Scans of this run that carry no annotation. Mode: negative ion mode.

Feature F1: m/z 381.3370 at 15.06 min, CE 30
idx | peak_mz | norm. int.
1 | 90.076 | 14
2 | 97.246 | 14
3 | 170.655 | 16
4 | 203.610 | 17
5 | 204.749 | 17
6 | 381.335 | 100

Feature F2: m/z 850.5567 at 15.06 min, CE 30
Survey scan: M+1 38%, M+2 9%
idx | peak_mz | norm. int.
1 | 168.044 | 15
2 | 283.264 | 44
3 | 305.249 | 100
4 | 306.251 | 7
5 | 455.542 | 4
6 | 500.710 | 4
7 | 654.227 | 4
8 | 768.553 | 20
9 | 775.632 | 10
10 | 776.638 | 28

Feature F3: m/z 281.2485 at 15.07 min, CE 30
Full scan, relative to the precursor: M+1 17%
idx | peak_mz | norm. int.
1 | 237.186 | 1
2 | 281.249 | 100

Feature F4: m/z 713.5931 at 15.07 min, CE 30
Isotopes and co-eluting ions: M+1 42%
idx | peak_mz | norm. int.
1 | 95.067 | 15
2 | 265.218 | 100
3 | 267.235 | 23
4 | 279.234 | 61
5 | 414.260 | 15
6 | 550.574 | 14
7 | 594.336 | 13
8 | 621.198 | 13

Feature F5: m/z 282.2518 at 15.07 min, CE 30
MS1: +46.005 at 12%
idx | peak_mz | norm. int.
1 | 90.864 | 6
2 | 97.091 | 7
3 | 170.794 | 8
4 | 231.772 | 8
5 | 246.165 | 7
6 | 282.252 | 100

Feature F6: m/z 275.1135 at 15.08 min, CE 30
idx | peak_mz | norm. int.
1 | 55.947 | 44
2 | 59.014 | 100
3 | 139.170 | 47
4 | 143.072 | 52
5 | 275.116 | 63

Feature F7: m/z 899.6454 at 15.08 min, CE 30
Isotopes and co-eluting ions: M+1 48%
idx | peak_mz | norm. int.
1 | 98.999 | 5
2 | 141.017 | 100
3 | 348.775 | 5
4 | 743.608 | 37
5 | 744.608 | 6
6 | 878.425 | 5

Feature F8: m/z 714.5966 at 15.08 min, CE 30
idx | peak_mz | norm. int.
1 | 100.861 | 6
2 | 166.946 | 7
3 | 251.203 | 23
4 | 253.218 | 11
5 | 265.217 | 100
6 | 266.222 | 12
7 | 267.234 | 31
8 | 269.108 | 8
9 | 279.234 | 47
10 | 452.306 | 8

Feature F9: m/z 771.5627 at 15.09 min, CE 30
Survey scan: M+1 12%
idx | peak_mz | norm. int.
1 | 269.249 | 13
2 | 281.249 | 100
3 | 282.251 | 55
4 | 283.263 | 27
5 | 284.268 | 32
6 | 285.272 | 27
7 | 295.265 | 73
8 | 296.269 | 33
9 | 305.249 | 60
10 | 306.253 | 89
11 | 307.254 | 60
12 | 308.259 | 30
13 | 391.974 | 14
14 | 771.570 | 83

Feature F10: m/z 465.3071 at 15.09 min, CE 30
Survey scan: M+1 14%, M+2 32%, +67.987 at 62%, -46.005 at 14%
idx | peak_mz | norm. int.
1 | 59.014 | 100
2 | 61.989 | 18
3 | 84.099 | 14
4 | 141.118 | 15

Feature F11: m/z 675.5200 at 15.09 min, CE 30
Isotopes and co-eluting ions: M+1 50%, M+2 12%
idx | peak_mz | norm. int.
1 | 138.965 | 79
2 | 157.059 | 83
3 | 180.116 | 79
4 | 196.859 | 83
5 | 259.020 | 82
6 | 270.732 | 88
7 | 333.220 | 80
8 | 337.796 | 78
9 | 404.271 | 80
10 | 460.123 | 79
11 | 507.517 | 94
12 | 549.347 | 81
13 | 557.245 | 80
14 | 615.558 | 100

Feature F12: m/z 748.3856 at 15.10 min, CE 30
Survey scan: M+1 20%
idx | peak_mz | norm. int.
1 | 154.850 | 75
2 | 158.192 | 72
3 | 269.249 | 100
4 | 341.956 | 79

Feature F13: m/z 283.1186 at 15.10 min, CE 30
idx | peak_mz | norm. int.
1 | 282.252 | 2
2 | 283.156 | 1
3 | 283.197 | 2
4 | 283.264 | 100

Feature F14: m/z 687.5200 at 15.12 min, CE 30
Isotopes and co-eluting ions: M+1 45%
idx | peak_mz | norm. int.
1 | 87.009 | 72
2 | 97.066 | 100
3 | 100.934 | 78
4 | 112.986 | 83
5 | 113.061 | 91
6 | 239.200 | 59
7 | 269.250 | 65
8 | 281.184 | 64
9 | 434.379 | 64
10 | 605.110 | 60

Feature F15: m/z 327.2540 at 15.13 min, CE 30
idx | peak_mz | norm. int.
1 | 59.014 | 50
2 | 89.031 | 16
3 | 107.899 | 18
4 | 113.061 | 27
5 | 193.051 | 16
6 | 309.247 | 36
7 | 327.257 | 100

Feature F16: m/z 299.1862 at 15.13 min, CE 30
idx | peak_mz | norm. int.
1 | 57.034 | 40
2 | 59.014 | 100
3 | 87.009 | 71
4 | 217.004 | 36

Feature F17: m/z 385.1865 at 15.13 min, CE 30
idx | peak_mz | norm. int.
1 | 59.014 | 100
2 | 186.097 | 50
3 | 243.253 | 45
4 | 385.190 | 53

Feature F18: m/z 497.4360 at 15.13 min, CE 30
idx | peak_mz | norm. int.
1 | 54.797 | 27
2 | 59.014 | 58
3 | 91.760 | 23
4 | 156.525 | 24
5 | 252.580 | 22
6 | 497.435 | 100

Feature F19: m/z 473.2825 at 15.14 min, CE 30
idx | peak_mz | norm. int.
1 | 59.014 | 36
2 | 87.009 | 8
3 | 225.207 | 5
4 | 473.283 | 100

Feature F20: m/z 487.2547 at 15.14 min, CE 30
idx | peak_mz | norm. int.
1 | 59.014 | 100
2 | 97.066 | 30
3 | 99.045 | 36

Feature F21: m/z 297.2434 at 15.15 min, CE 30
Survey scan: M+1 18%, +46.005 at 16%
idx | peak_mz | norm. int.
1 | 59.014 | 6
2 | 297.244 | 100

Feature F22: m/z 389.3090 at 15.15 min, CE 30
idx | peak_mz | norm. int.
1 | 59.014 | 100
2 | 87.009 | 8
3 | 99.045 | 5
4 | 113.061 | 6

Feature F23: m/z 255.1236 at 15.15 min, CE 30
idx | peak_mz | norm. int.
1 | 211.134 | 53
2 | 255.124 | 100

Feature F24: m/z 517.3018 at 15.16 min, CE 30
idx | peak_mz | norm. int.
1 | 59.014 | 100
2 | 97.066 | 69
3 | 158.976 | 45
4 | 386.470 | 43

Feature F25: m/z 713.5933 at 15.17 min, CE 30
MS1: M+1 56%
idx | peak_mz | norm. int.
1 | 265.218 | 69
2 | 267.235 | 51
3 | 279.235 | 100
4 | 575.147 | 41

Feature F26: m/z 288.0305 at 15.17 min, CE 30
idx | peak_mz | norm. int.
1 | 59.014 | 100
2 | 185.962 | 3
3 | 203.973 | 12
4 | 227.973 | 15
5 | 228.980 | 3

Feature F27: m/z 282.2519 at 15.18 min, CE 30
idx | peak_mz | norm. int.
1 | 83.050 | 10
2 | 113.116 | 7
3 | 142.062 | 8
4 | 209.087 | 7
5 | 282.252 | 100

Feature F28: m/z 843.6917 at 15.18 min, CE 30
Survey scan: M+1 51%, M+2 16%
idx | peak_mz | norm. int.
1 | 143.072 | 62
2 | 279.233 | 100
3 | 280.237 | 45
4 | 281.248 | 34
5 | 325.313 | 32
6 | 326.316 | 28
7 | 362.238 | 22

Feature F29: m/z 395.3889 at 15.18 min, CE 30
idx | peak_mz | norm. int.
1 | 73.764 | 11
2 | 153.879 | 10
3 | 166.123 | 10
4 | 395.391 | 100

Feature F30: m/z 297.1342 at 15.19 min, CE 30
idx | peak_mz | norm. int.
1 | 103.854 | 100

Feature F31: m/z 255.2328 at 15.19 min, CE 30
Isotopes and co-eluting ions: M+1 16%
idx | peak_mz | norm. int.
1 | 87.009 | 1
2 | 255.233 | 100

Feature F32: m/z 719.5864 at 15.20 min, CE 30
idx | peak_mz | norm. int.
1 | 140.012 | 3
2 | 269.249 | 100
3 | 270.252 | 75
4 | 271.255 | 3
5 | 361.130 | 5
6 | 467.294 | 4

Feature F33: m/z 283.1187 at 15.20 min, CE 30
idx | peak_mz | norm. int.
1 | 282.251 | 3
2 | 283.158 | 1
3 | 283.193 | 2
4 | 283.264 | 100

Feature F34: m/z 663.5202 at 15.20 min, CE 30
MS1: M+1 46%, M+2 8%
idx | peak_mz | norm. int.
1 | 89.824 | 84
2 | 134.166 | 100

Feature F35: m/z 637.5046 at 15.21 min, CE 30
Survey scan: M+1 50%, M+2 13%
idx | peak_mz | norm. int.
1 | 85.198 | 91
2 | 88.277 | 100
3 | 101.643 | 91
4 | 103.616 | 79
5 | 105.373 | 86

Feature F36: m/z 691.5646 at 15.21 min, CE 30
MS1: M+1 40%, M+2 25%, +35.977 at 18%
idx | peak_mz | norm. int.
1 | 73.821 | 74
2 | 82.518 | 74
3 | 124.785 | 80
4 | 127.060 | 100
5 | 166.422 | 77
6 | 177.643 | 83
7 | 339.892 | 82
8 | 527.911 | 78

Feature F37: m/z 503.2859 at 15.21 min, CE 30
idx | peak_mz | norm. int.
1 | 59.014 | 100
2 | 87.009 | 39
3 | 113.060 | 57
4 | 204.219 | 39
5 | 297.109 | 42
6 | 320.314 | 36

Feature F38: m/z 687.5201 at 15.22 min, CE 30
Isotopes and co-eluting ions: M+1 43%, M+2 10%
idx | peak_mz | norm. int.
1 | 75.500 | 95
2 | 119.408 | 96
3 | 157.791 | 97
4 | 200.268 | 100
5 | 324.160 | 98

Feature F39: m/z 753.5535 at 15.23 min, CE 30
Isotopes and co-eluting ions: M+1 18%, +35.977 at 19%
idx | peak_mz | norm. int.
1 | 205.904 | 7
2 | 303.234 | 75
3 | 304.236 | 100
4 | 305.238 | 40
5 | 306.244 | 15
6 | 465.316 | 9
7 | 466.321 | 10
8 | 467.327 | 13
9 | 680.919 | 8
10 | 753.561 | 21

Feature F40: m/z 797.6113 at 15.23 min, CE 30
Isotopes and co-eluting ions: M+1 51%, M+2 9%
idx | peak_mz | norm. int.
1 | 141.017 | 100
2 | 281.250 | 52
3 | 309.281 | 49
4 | 616.652 | 16

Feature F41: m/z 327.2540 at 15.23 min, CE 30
idx | peak_mz | norm. int.
1 | 59.014 | 40
2 | 64.895 | 19
3 | 68.891 | 21
4 | 86.963 | 19
5 | 327.258 | 100

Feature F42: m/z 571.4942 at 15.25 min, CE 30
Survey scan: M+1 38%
idx | peak_mz | norm. int.
1 | 100.257 | 94
2 | 103.472 | 100
3 | 269.930 | 89

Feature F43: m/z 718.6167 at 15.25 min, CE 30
idx | peak_mz | norm. int.
1 | 269.249 | 100
2 | 270.252 | 8
3 | 466.295 | 4

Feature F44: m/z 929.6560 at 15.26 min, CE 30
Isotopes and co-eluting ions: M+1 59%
idx | peak_mz | norm. int.
1 | 141.017 | 100
2 | 168.043 | 9
3 | 170.119 | 3
4 | 702.542 | 4
5 | 773.615 | 42
6 | 774.628 | 7

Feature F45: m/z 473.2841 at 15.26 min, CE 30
idx | peak_mz | norm. int.
1 | 59.014 | 26
2 | 87.009 | 10
3 | 279.933 | 7
4 | 392.429 | 8
5 | 473.282 | 100

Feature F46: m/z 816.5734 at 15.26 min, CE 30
idx | peak_mz | norm. int.
1 | 97.066 | 15
2 | 100.934 | 23
3 | 103.109 | 16
4 | 158.975 | 13
5 | 253.216 | 15
6 | 281.249 | 100
7 | 282.252 | 37
8 | 307.264 | 36
9 | 308.270 | 43
10 | 406.279 | 18
11 | 535.741 | 15
12 | 743.607 | 96

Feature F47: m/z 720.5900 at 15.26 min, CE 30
idx | peak_mz | norm. int.
1 | 88.096 | 9
2 | 237.880 | 10
3 | 269.249 | 80
4 | 270.252 | 100
5 | 271.256 | 31
6 | 293.072 | 13
7 | 362.137 | 14
8 | 369.681 | 9
9 | 499.231 | 10

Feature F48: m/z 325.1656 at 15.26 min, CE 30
idx | peak_mz | norm. int.
1 | 103.969 | 79
2 | 254.070 | 71
3 | 254.111 | 80
4 | 325.164 | 100

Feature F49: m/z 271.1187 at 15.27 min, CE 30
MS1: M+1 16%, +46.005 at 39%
idx | peak_mz | norm. int.
1 | 87.009 | 49
2 | 172.175 | 44
3 | 176.081 | 43
4 | 255.775 | 47
5 | 271.121 | 100

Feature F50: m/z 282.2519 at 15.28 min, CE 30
idx | peak_mz | norm. int.
1 | 82.282 | 8
2 | 114.375 | 8
3 | 151.712 | 9
4 | 173.336 | 8
5 | 190.431 | 8
6 | 282.252 | 100

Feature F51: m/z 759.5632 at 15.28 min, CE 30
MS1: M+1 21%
idx | peak_mz | norm. int.
1 | 140.012 | 6
2 | 281.249 | 60
3 | 281.287 | 5
4 | 282.252 | 100
5 | 283.255 | 59
6 | 284.258 | 20
7 | 295.265 | 35
8 | 296.268 | 61
9 | 296.309 | 4
10 | 297.271 | 43
11 | 298.274 | 13
12 | 494.318 | 4
13 | 495.317 | 4
14 | 759.570 | 27

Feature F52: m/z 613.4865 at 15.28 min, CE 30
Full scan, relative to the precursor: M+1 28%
idx | peak_mz | norm. int.
1 | 127.290 | 92
2 | 136.795 | 92
3 | 246.612 | 89
4 | 445.015 | 89
5 | 446.091 | 97
6 | 475.472 | 100

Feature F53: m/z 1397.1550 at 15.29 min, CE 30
idx | peak_mz | norm. int.
1 | 160.975 | 63
2 | 279.234 | 100
3 | 279.344 | 62
4 | 572.086 | 65

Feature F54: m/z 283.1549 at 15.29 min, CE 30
idx | peak_mz | norm. int.
1 | 65.922 | 61
2 | 83.050 | 100
3 | 99.045 | 93
4 | 206.793 | 68
5 | 283.158 | 82

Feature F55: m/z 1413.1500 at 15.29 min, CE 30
idx | peak_mz | norm. int.
1 | 267.234 | 7
2 | 281.249 | 100
3 | 295.265 | 53
4 | 756.556 | 45

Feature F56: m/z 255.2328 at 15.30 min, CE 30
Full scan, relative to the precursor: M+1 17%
idx | peak_mz | norm. int.
1 | 87.009 | 1
2 | 255.233 | 100

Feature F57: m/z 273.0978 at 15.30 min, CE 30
idx | peak_mz | norm. int.
1 | 59.014 | 100
2 | 87.009 | 71
3 | 169.088 | 32
4 | 213.078 | 89
5 | 213.104 | 28
6 | 273.101 | 68

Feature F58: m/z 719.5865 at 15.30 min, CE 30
idx | peak_mz | norm. int.
1 | 113.025 | 33
2 | 223.945 | 8
3 | 225.934 | 8
4 | 269.249 | 100
5 | 269.282 | 11
6 | 270.252 | 73
7 | 361.135 | 28
8 | 540.273 | 9

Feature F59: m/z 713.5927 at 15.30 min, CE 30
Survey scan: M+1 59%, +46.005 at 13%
idx | peak_mz | norm. int.
1 | 90.868 | 66
2 | 265.219 | 100
3 | 426.514 | 80
4 | 428.873 | 82
5 | 559.996 | 80

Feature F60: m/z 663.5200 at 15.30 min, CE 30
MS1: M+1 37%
idx | peak_mz | norm. int.
1 | 85.417 | 70
2 | 123.838 | 100
3 | 153.223 | 87
4 | 631.570 | 84

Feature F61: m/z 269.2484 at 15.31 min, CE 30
idx | peak_mz | norm. int.
1 | 78.022 | 11
2 | 269.249 | 100

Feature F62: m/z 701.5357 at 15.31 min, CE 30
idx | peak_mz | norm. int.
1 | 84.968 | 8
2 | 87.009 | 9
3 | 220.762 | 12
4 | 241.219 | 35
5 | 242.223 | 19
6 | 243.224 | 10
7 | 267.237 | 11
8 | 281.248 | 72
9 | 282.252 | 100
10 | 283.256 | 39
11 | 479.349 | 10

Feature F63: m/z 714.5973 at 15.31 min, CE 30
idx | peak_mz | norm. int.
1 | 265.219 | 100
2 | 279.234 | 47
3 | 432.673 | 30
4 | 579.444 | 30

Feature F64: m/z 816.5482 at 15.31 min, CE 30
idx | peak_mz | norm. int.
1 | 281.248 | 100
2 | 282.253 | 35
3 | 629.686 | 13
4 | 743.605 | 18
5 | 778.393 | 18

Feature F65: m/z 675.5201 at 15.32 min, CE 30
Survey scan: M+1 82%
idx | peak_mz | norm. int.
1 | 214.176 | 8
2 | 227.202 | 100
3 | 287.014 | 8
4 | 310.158 | 7

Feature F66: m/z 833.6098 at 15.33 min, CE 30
idx | peak_mz | norm. int.
1 | 89.025 | 4
2 | 101.025 | 3
3 | 168.043 | 53
4 | 281.248 | 4
5 | 314.327 | 4
6 | 325.308 | 4
7 | 773.619 | 100
8 | 774.624 | 15

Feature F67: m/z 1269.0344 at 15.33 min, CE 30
idx | peak_mz | norm. int.
1 | 281.248 | 100
2 | 284.769 | 68
3 | 295.264 | 85
4 | 387.372 | 66
5 | 593.153 | 67
6 | 597.393 | 62
7 | 699.118 | 66

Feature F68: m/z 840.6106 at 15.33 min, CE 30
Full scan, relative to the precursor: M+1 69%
idx | peak_mz | norm. int.
1 | 238.771 | 10
2 | 279.233 | 100
3 | 281.248 | 14
4 | 282.253 | 15
5 | 747.450 | 9

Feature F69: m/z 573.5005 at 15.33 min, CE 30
idx | peak_mz | norm. int.
1 | 61.988 | 100
2 | 66.946 | 42
3 | 143.761 | 44
4 | 183.338 | 40

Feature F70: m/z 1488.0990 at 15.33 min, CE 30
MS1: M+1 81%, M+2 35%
idx | peak_mz | norm. int.
1 | 217.873 | 5
2 | 267.233 | 100
3 | 268.240 | 7
4 | 281.249 | 90
5 | 282.254 | 8
6 | 283.264 | 27
7 | 295.264 | 45
8 | 492.309 | 7
9 | 730.541 | 30
10 | 756.555 | 31
11 | 1402.605 | 5

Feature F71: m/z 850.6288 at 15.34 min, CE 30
idx | peak_mz | norm. int.
1 | 122.986 | 3
2 | 168.043 | 39
3 | 169.046 | 11
4 | 170.047 | 7
5 | 773.616 | 5
6 | 774.623 | 10
7 | 775.625 | 36
8 | 776.628 | 100
9 | 777.631 | 6

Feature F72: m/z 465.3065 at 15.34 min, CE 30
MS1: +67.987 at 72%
idx | peak_mz | norm. int.
1 | 59.014 | 100
2 | 351.213 | 27
3 | 380.463 | 31

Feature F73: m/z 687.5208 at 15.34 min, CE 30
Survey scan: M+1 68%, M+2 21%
idx | peak_mz | norm. int.
1 | 104.268 | 100
2 | 419.722 | 89

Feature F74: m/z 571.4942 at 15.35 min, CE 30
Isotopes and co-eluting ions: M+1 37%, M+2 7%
idx | peak_mz | norm. int.
1 | 61.988 | 69
2 | 87.009 | 100
3 | 97.066 | 51
4 | 99.045 | 54
5 | 113.061 | 48
6 | 316.136 | 28
7 | 480.689 | 26

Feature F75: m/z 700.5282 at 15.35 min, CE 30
idx | peak_mz | norm. int.
1 | 253.217 | 6
2 | 267.233 | 100
3 | 268.237 | 5
4 | 432.287 | 4
5 | 450.299 | 9
6 | 700.527 | 10

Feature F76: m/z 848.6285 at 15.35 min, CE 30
idx | peak_mz | norm. int.
1 | 168.043 | 43
2 | 169.047 | 4
3 | 773.618 | 16
4 | 774.621 | 100
5 | 775.625 | 7

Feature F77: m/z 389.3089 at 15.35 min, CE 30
idx | peak_mz | norm. int.
1 | 59.014 | 100
2 | 59.950 | 4
3 | 84.019 | 5
4 | 87.009 | 9

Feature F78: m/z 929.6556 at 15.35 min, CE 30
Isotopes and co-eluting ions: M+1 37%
idx | peak_mz | norm. int.
1 | 141.017 | 100
2 | 168.044 | 11
3 | 654.525 | 3
4 | 773.618 | 37
5 | 774.620 | 4

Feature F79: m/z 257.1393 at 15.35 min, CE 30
idx | peak_mz | norm. int.
1 | 153.092 | 48
2 | 220.150 | 29
3 | 257.141 | 100

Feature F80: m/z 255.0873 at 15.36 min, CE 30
idx | peak_mz | norm. int.
1 | 211.133 | 100

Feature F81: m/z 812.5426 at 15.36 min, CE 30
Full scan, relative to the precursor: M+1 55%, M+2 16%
idx | peak_mz | norm. int.
1 | 267.233 | 100
2 | 268.238 | 4
3 | 281.249 | 14
4 | 283.264 | 27
5 | 295.266 | 8
6 | 308.268 | 5
7 | 417.280 | 8
8 | 730.542 | 31

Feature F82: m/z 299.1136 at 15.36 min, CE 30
idx | peak_mz | norm. int.
1 | 59.014 | 100
2 | 72.986 | 44
3 | 91.090 | 51
4 | 113.062 | 52
5 | 266.143 | 48
6 | 281.212 | 53
7 | 299.112 | 76

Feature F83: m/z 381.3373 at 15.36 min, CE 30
idx | peak_mz | norm. int.
1 | 75.075 | 15
2 | 88.940 | 17
3 | 129.100 | 17
4 | 264.885 | 17
5 | 381.332 | 100

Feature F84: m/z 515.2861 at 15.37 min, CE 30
idx | peak_mz | norm. int.
1 | 59.014 | 100
2 | 61.234 | 49
3 | 61.442 | 48
4 | 394.611 | 51
5 | 482.047 | 46

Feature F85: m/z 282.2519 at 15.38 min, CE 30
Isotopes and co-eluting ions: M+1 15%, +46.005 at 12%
idx | peak_mz | norm. int.
1 | 50.042 | 7
2 | 68.921 | 6
3 | 125.013 | 6
4 | 165.807 | 6
5 | 282.252 | 100

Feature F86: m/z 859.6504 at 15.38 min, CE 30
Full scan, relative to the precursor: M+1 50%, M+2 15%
idx | peak_mz | norm. int.
1 | 281.250 | 100
2 | 282.252 | 83
3 | 295.266 | 66
4 | 299.282 | 49
5 | 309.292 | 37
6 | 324.294 | 37
7 | 340.768 | 35
8 | 589.929 | 43

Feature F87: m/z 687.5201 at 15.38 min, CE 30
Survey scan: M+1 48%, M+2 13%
idx | peak_mz | norm. int.
1 | 139.315 | 91
2 | 224.559 | 84
3 | 225.400 | 87
4 | 273.914 | 90
5 | 504.334 | 100

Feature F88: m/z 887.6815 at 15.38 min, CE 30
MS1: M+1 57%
idx | peak_mz | norm. int.
1 | 111.046 | 84
2 | 115.040 | 100
3 | 291.332 | 65
4 | 602.085 | 52
5 | 655.591 | 90
6 | 785.647 | 69
7 | 827.669 | 93

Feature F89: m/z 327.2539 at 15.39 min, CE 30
idx | peak_mz | norm. int.
1 | 59.014 | 44
2 | 97.125 | 15
3 | 113.061 | 24
4 | 224.818 | 16
5 | 309.246 | 21
6 | 327.257 | 100

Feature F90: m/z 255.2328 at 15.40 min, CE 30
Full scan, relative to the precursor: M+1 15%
idx | peak_mz | norm. int.
1 | 87.009 | 1
2 | 255.232 | 100

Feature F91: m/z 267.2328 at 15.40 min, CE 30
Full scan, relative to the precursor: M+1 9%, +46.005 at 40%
idx | peak_mz | norm. int.
1 | 267.199 | 12
2 | 267.233 | 100

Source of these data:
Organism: Caenorhabditis elegans
Mass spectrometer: Thermo Orbitrap ID-X Tribrid
Run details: genotype: wild type; method: negative mode lipidomics, C18; time: day 1 adult; material: whole worms (day 1 adults); medium: NGM plates with OP50, 51 mM NaCl; sample source: C.Elegans tissue
Data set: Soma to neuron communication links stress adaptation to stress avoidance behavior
